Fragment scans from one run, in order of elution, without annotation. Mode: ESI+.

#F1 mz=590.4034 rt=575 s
strong (>30%): 590.399
medium (5-30%): 173.073 222.102 260.130 268.136 276.157 310.310 335.221 413.282 442.340 478.272 479.276 530.328 587.549

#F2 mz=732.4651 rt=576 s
strong (>30%): 306.169 732.464
medium (5-30%): 45.030 262.181 307.174 324.174 560.323 620.336 672.446 673.437 687.436 688.439 729.004 730.453

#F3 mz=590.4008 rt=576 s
strong (>30%): 590.398
medium (5-30%): 177.090 242.842 281.168 309.204 310.308 311.288 366.154 478.273 479.277 480.272 534.364 551.866 587.497

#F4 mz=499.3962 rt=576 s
strong (>30%): 499.398
medium (5-30%): 87.046 124.081 145.105 158.965 205.081 222.873 364.184 391.200 415.236 457.290 460.530 461.653 496.863

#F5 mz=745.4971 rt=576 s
strong (>30%): 685.480 686.479 745.489
medium (5-30%): 132.108 284.190 551.368 553.382 634.380 663.491 664.492 714.489 741.549 742.518 743.512

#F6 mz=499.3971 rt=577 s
strong (>30%): 499.399
medium (5-30%): 110.022 131.089 149.091 151.078 163.143 203.178 215.143 217.157 234.982 263.154 315.173 322.207 347.866

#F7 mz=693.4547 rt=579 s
strong (>30%): 693.453
medium (5-30%): 211.097 249.102 435.228 437.217 438.213 446.283 505.350 506.351 519.335 549.481 551.487 630.415 691.430

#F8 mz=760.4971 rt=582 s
strong (>30%): 757.511 758.009 758.502 760.498
medium (5-30%): 144.075 184.071 366.244 389.249 560.385 569.425 648.369 700.479 701.483 751.797

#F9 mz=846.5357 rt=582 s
strong (>30%): 843.544 846.534
medium (5-30%): 86.097 175.143 336.207 370.180 445.310 477.305 576.390 670.925 732.442 784.495 786.512 844.524

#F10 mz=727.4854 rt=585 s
strong (>30%): 361.211 685.435 686.437 727.485
medium (5-30%): 270.148 324.183 343.197 362.206 379.212 388.242 389.241 555.340 560.387 687.444

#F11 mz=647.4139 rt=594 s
strong (>30%): 235.131 281.141 647.410
medium (5-30%): 236.181 260.172 263.132 282.140 413.267 472.350 475.267 535.282 585.415 644.400 645.444

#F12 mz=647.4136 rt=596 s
strong (>30%): 281.137 647.413
medium (5-30%): 263.125 282.144 321.146 362.213 477.289 486.354 535.289 539.344 584.397 587.390 588.398 645.438

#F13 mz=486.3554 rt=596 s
strong (>30%): 374.232 483.366 486.354
medium (5-30%): 101.060 118.081 121.066 167.141 177.074 262.113 272.106 314.140 357.140 453.322 480.095

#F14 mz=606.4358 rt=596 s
strong (>30%): 217.122 235.136 258.149 276.159 322.165 336.178 604.412 606.437
medium (5-30%): 216.138 277.163 294.167 364.178 434.288 603.401

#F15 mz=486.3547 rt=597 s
strong (>30%): 486.355
medium (5-30%): 85.113 162.048 199.090 251.814 253.195 254.763 278.217 308.154 374.229 375.234 408.825 453.358 484.387

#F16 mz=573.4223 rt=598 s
strong (>30%): 461.300 573.423
medium (5-30%): 151.075 177.088 193.120 221.048 247.106 248.089 331.166 331.234 359.232 461.359 462.307 521.312

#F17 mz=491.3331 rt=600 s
strong (>30%): 491.333
medium (5-30%): 143.108 152.013 184.893 186.910 207.136 251.237 263.285 267.141 379.208 380.215 401.335 412.741 489.427

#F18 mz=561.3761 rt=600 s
strong (>30%): 561.374
medium (5-30%): 190.128 235.134 237.114 282.273 310.305 313.227 344.230 450.254 546.742 558.152 559.379 559.465 559.508

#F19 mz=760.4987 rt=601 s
strong (>30%): 760.500
medium (5-30%): 209.109 245.186 259.199 293.171 320.153 339.166 383.774 395.854 398.196 405.368 487.181 757.501 758.471

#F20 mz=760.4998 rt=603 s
strong (>30%): 760.498
medium (5-30%): 87.046 184.124 237.110 265.105 283.116 293.177 316.191 320.150 648.369 700.485 704.477 757.490 757.566

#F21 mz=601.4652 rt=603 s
strong (>30%): 601.467
medium (5-30%): 88.928 107.967 119.093 126.056 133.088 161.098 251.197 271.999 331.226 365.093 421.262 471.074 598.934

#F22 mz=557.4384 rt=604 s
strong (>30%): 557.439
weak (<5%): 117.060 135.120 137.057 175.865 202.867 209.103 371.153 431.232 460.195 495.404 554.421 555.363 555.426

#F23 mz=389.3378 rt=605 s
strong (>30%): 149.022
medium (5-30%): 95.084 121.029 122.028 124.114 150.027 162.991 184.888 276.109 278.137 283.153 296.342 387.198 389.338

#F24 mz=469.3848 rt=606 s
strong (>30%): 469.384
medium (5-30%): 90.979 126.028 413.408 436.299
weak (<5%): 139.847 169.053 192.774 198.960 240.102 304.709 318.786 359.243 408.865

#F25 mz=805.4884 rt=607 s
strong (>30%): 415.175 471.236 527.300 563.224
medium (5-30%): 175.129 267.121 416.173 472.240 528.307 581.234 583.367 619.289 675.357 676.340

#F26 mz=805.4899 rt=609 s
strong (>30%): 415.178 416.176 471.236 472.242 527.298 528.305
medium (5-30%): 163.109 175.132 417.191 529.301 563.230 581.236 619.289 675.354

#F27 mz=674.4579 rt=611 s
strong (>30%): 294.130 335.220 391.279 421.257 674.460
medium (5-30%): 227.125 237.076 248.122 266.137 277.131 293.173 295.134 477.318 593.393

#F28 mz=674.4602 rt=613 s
strong (>30%): 294.134 674.457
medium (5-30%): 250.143 293.171 295.139 312.141 335.219 350.192 391.278 417.285 421.257 422.264 477.322 478.320

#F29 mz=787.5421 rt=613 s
strong (>30%): 787.542
medium (5-30%): 87.042 124.090 132.103 186.122 215.148 273.182 379.207 528.334 619.446 705.542 727.519 728.531 785.535

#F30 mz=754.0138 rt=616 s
strong (>30%): 87.044 117.092 157.121 200.121 203.130 229.141 258.163 334.166 377.252 408.230 688.475 751.528
medium (5-30%): 352.172 450.237

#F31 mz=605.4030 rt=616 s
strong (>30%): 322.165 323.173 605.404
medium (5-30%): 225.077 233.139 335.267 363.268 421.258 421.297 493.269 493.399 602.445 603.428 603.506

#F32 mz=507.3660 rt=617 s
strong (>30%): 395.236 505.346 507.364
medium (5-30%): 88.116 109.909 149.021 165.051 242.839 284.818 371.167 393.226 394.362 396.240 437.222

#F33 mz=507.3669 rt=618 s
strong (>30%): 395.238 505.346 507.366
medium (5-30%): 112.047 132.101 137.059 157.088 176.033 190.051 283.116 350.303 370.223 451.288 504.271

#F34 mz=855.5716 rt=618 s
strong (>30%): 855.570
medium (5-30%): 157.102 157.119 197.118 345.778 378.214 415.227 460.281 583.404 688.480 851.530 852.536 852.747 853.532

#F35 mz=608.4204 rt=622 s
strong (>30%): 225.074 227.092 495.291 605.398 606.403 608.422
medium (5-30%): 189.050 207.064 433.253 491.332 493.281 494.275 545.383 546.382

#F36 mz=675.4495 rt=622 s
strong (>30%): 233.175 345.178 673.467 673.524 675.447
medium (5-30%): 206.133 206.153 236.132 299.106 338.343 357.204 397.220 607.413 672.990

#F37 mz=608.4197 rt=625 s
strong (>30%): 495.291 605.402 606.405 608.418
medium (5-30%): 153.088 212.967 227.088 239.054 321.129 439.064 493.274 494.270 496.287 545.379

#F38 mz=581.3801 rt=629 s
strong (>30%): 469.256 581.381
medium (5-30%): 225.069 225.093 240.234 265.134 282.281 283.255 301.286 324.333 395.146 399.052 470.264 521.366

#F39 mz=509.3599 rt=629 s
strong (>30%): 509.360
medium (5-30%): 133.091 135.081 160.979 162.050 163.916 249.086 254.258 320.175 343.124 371.160 397.237 506.441 507.329

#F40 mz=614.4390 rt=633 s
strong (>30%): 614.438
medium (5-30%): 85.027 175.069 352.247 391.197 443.302 497.339 502.317 503.314 559.515 560.517 589.387 596.512 612.897

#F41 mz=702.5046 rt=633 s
strong (>30%): 459.324 460.315 700.478 702.506
medium (5-30%): 177.124 267.151 320.158 330.079 426.279 588.342 589.388 633.431 646.461 664.002

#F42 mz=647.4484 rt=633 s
strong (>30%): 647.445
medium (5-30%): 125.055 177.042 181.053 276.221 316.186 337.106 345.194 423.193 477.328 535.325 587.571 623.431 645.494

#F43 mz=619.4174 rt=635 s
strong (>30%): 619.419
medium (5-30%): 132.104 175.035 198.157 214.974 282.210 427.130 461.325 507.296 508.295 530.091 560.517 616.578 617.471

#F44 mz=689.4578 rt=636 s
strong (>30%): 689.458
medium (5-30%): 177.113 184.893 211.094 299.313 309.137 519.308 549.481 645.364 685.443 686.443 686.790 687.439 687.485

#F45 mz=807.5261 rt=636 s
strong (>30%): 805.510 807.522
medium (5-30%): 117.096 130.155 186.117 198.874 236.132 283.122 311.110 334.199 747.496 748.507 804.529 805.695

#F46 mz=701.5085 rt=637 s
strong (>30%): 701.509
medium (5-30%): 157.126 459.321 487.317 505.323 589.395 590.385 698.456 698.952 699.490
weak (<5%): 119.085 212.064 337.884 617.535

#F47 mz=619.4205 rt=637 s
strong (>30%): 619.418
medium (5-30%): 174.048 184.894 310.310 393.230 426.319 427.139 507.293 538.454 559.524 561.422 616.454 616.587 617.461

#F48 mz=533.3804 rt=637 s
strong (>30%): 282.279 533.381
medium (5-30%): 107.965 176.068 266.178 275.271 299.305 299.344 366.896 378.304 421.255 467.202 490.492 531.436

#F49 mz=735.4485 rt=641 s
strong (>30%): 348.177 733.488 733.524 733.560 735.448
medium (5-30%): 216.922 226.123 230.931 275.039 349.190 691.509 731.517 731.694 732.569

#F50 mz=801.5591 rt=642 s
strong (>30%): 741.537 801.559
medium (5-30%): 80.956 87.041 117.095 181.950 237.110 291.197 293.172 401.240 519.321 689.449 742.540 798.603

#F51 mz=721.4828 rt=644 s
strong (>30%): 719.470 721.484
medium (5-30%): 115.138 200.120 208.887 221.083 267.086 283.092 285.098 452.207 539.879 555.871 577.522 609.361

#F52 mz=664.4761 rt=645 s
strong (>30%): 552.353 664.479
medium (5-30%): 260.149 334.203 372.261 380.205 440.220 441.223 492.333 553.360 554.364 661.465 661.528 662.500

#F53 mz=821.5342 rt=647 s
strong (>30%): 817.562 818.588 819.524 819.595 821.539
medium (5-30%): 139.080 157.121 177.119 281.106 389.312 436.681 502.330 705.435 818.644

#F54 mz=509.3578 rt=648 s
strong (>30%): 397.235 509.359
medium (5-30%): 97.077 340.232 356.195 357.192 371.153 394.802 397.281 399.249 450.289 469.320 507.327 507.384

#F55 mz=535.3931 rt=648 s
strong (>30%): 282.277
medium (5-30%): 162.017 178.170 281.294 282.324 283.286 299.303 310.306 346.328 421.249 423.272 475.279 533.372 535.393

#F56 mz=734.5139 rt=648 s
strong (>30%): 734.513
medium (5-30%): 219.132 228.193 228.809 376.180 401.048 509.379 562.366 569.343 602.351 623.022 730.491 731.559 732.589

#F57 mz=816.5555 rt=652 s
strong (>30%): 814.543 816.556
medium (5-30%): 265.106 283.111 290.182 293.171 294.178 320.152 362.160 392.274 417.239 756.549 813.568 815.032

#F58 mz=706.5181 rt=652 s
strong (>30%): 594.399 703.504 706.518
medium (5-30%): 186.125 198.134 288.118 352.136 436.266 465.253 482.271 548.395 702.515 704.510 704.971

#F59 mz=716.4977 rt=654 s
strong (>30%): 335.217 391.278 716.500
medium (5-30%): 156.089 162.046 194.997 242.944 336.211 337.199 349.224 354.193 577.506 714.529 714.613

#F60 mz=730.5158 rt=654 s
strong (>30%): 727.452 728.496 730.513
medium (5-30%): 239.094 378.677 389.199 411.256 561.330 622.360 687.436 727.554 727.968 728.058 728.972

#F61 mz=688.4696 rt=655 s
strong (>30%): 686.438 688.470
medium (5-30%): 176.024 313.180 342.214 343.186 361.275 424.371 464.220 571.425 576.347 633.422 685.423 685.491

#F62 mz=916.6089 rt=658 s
strong (>30%): 916.612
medium (5-30%): 81.071 298.982 344.887 360.170 378.185 378.310 424.205 544.685 609.330 629.430 715.236 747.268 914.602

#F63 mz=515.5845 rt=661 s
strong (>30%): 513.651 515.586
medium (5-30%): 91.027 93.087 108.017 120.013 121.155 135.067 151.140 163.076 184.976 283.841 411.456 513.721

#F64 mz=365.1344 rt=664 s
strong (>30%): 133.103 159.115 160.034 167.989 172.983 176.061 183.183 184.168 226.840 253.139 305.146 312.315 312.343 363.239

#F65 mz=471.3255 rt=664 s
strong (>30%): 471.322
medium (5-30%): 132.988 138.068 144.096 146.090 152.142 159.115 172.114 179.185 184.998 251.806 257.220 273.073 369.292

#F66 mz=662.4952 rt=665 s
strong (>30%): 662.496
medium (5-30%): 153.088 282.315 297.215 308.171 420.307 421.297 438.247 478.312 510.552 550.378 551.361 635.982 660.595

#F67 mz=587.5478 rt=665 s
strong (>30%): 587.546
medium (5-30%): 111.044 147.085 167.064 222.984 233.170 283.260 300.283 345.238 380.242 400.245 459.474 521.367 541.160

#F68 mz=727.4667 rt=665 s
strong (>30%): 237.071 294.132 312.139 391.288 424.267 522.347 685.433 686.438 727.460
medium (5-30%): 185.118 186.133 215.140 229.141 257.103

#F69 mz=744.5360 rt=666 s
strong (>30%): 744.536
medium (5-30%): 213.068 221.141 251.089 269.097 283.118 289.197 295.172 367.210 520.285 632.403 663.437 666.539 742.517

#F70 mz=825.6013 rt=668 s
strong (>30%): 207.136 334.162 352.172 353.179 768.529 770.550 825.599
medium (5-30%): 305.174 426.915 464.378 477.312 486.376 613.321 823.584

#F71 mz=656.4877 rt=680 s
strong (>30%): 656.484
medium (5-30%): 90.979 175.037 177.086 192.939 313.273 432.228 477.317 533.147 544.360 545.364 546.377 654.423 654.909

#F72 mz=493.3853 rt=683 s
strong (>30%): 269.134 381.260 493.385
medium (5-30%): 90.975 102.883 140.963 158.037 176.070 184.892 186.128 223.134 240.977 317.818 382.264

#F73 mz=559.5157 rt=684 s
strong (>30%): 226.946 515.319 559.517
medium (5-30%): 128.971 172.041 185.077 217.021 222.968 348.176 449.284 449.316 469.331 499.486 513.241

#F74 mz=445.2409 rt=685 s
strong (>30%): 399.235 445.236
medium (5-30%): 138.124 139.128 172.976 175.158 184.887 288.228 299.140 403.360 411.156 434.025 443.259 443.325

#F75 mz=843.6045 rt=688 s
strong (>30%): 843.608
medium (5-30%): 115.077 118.084 164.046 200.123 212.953 236.191 371.251 649.955 761.505 761.597 783.587 840.322 841.683

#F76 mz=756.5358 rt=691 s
strong (>30%): 753.556 754.573 756.539
medium (5-30%): 115.072 132.101 203.184 255.165 270.715 320.145 355.246 422.958 696.538 752.987 753.597

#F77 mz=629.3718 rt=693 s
strong (>30%): 629.371
medium (5-30%): 203.127 343.313 583.356 585.374 626.421
weak (<5%): 190.021 198.961 226.946 231.119 346.236 359.179 435.175 451.853

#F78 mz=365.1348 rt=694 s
strong (>30%): 80.946 90.981 105.070 107.079 123.118 137.134 142.156 162.053 183.186 186.060 199.124 290.153 301.183 349.191

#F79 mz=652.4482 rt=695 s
strong (>30%): 89.063 226.955 236.123 262.106 264.124 265.121 282.129 407.195 432.221 495.256 517.488 544.359 607.389 650.419

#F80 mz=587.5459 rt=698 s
strong (>30%): 587.545
medium (5-30%): 83.007 176.065 199.135 200.953 242.285 253.113 255.052 260.131 365.982 402.775 441.355 529.422 585.485

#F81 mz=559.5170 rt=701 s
strong (>30%): 216.937 515.311 557.448 559.516
medium (5-30%): 87.048 281.129 295.186 371.153 424.799 450.278 515.100 531.268 556.346 557.494

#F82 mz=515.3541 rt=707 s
strong (>30%): 515.355
medium (5-30%): 184.065 228.234 256.258 283.294 284.266 287.149 438.959 450.192 490.665 497.492 513.339 513.408 513.466

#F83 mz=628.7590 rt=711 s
strong (>30%): 530.373 586.437
medium (5-30%): 97.105 185.115 186.123 187.130 215.146 233.178 273.190 380.751 511.322 554.881 587.451 626.411

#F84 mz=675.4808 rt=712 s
strong (>30%): 675.484
medium (5-30%): 193.084 316.711 322.244 340.186 350.232 357.149 371.150 475.322 563.359 671.957 672.496 673.534 673.628

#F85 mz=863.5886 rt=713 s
strong (>30%): 861.576 863.590
medium (5-30%): 130.164 157.119 175.130 216.154 311.112 323.197 404.805 479.260 523.100 650.510 860.539 861.637

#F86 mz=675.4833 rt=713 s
strong (>30%): 675.487
medium (5-30%): 181.089 206.905 233.170 255.005 311.318 342.111 371.231 528.442 530.386 547.424 614.474 673.504 673.970

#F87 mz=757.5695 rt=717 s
strong (>30%): 757.570
medium (5-30%): 371.104
weak (<5%): 180.105 356.074 371.138 431.302 432.421 515.387 517.401 543.365 645.439 646.450 647.453 672.100

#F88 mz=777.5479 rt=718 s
strong (>30%): 775.534 777.550
medium (5-30%): 138.920 157.119 175.143 176.067 177.111 280.936 299.117 551.336 603.390 694.947 774.570 775.614

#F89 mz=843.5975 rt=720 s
strong (>30%): 843.599
medium (5-30%): 204.229 216.926 244.923 300.839 311.006 435.926 475.368 584.384 585.509 707.475 762.597 783.569 813.931

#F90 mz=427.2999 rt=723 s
strong (>30%): 90.978 427.298
medium (5-30%): 162.012 178.982 184.887 190.900 259.165 324.324 371.157 380.430 383.269 408.204 425.286 425.359

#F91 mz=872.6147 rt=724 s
strong (>30%): 872.622
medium (5-30%): 87.046 200.129 226.948 229.137 323.116 342.138 420.209 478.170 563.862 581.176 608.097 758.478 870.607

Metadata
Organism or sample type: Pseudomonas aeruginosa
Mass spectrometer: maXis
Preparation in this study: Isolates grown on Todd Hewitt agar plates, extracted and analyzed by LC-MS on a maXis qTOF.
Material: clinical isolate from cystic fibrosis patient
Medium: Todd Hewitt agar
Study: CF Strains Todd Hewitt Agar
Tags: Cystic fibrosis, bacterial isolates
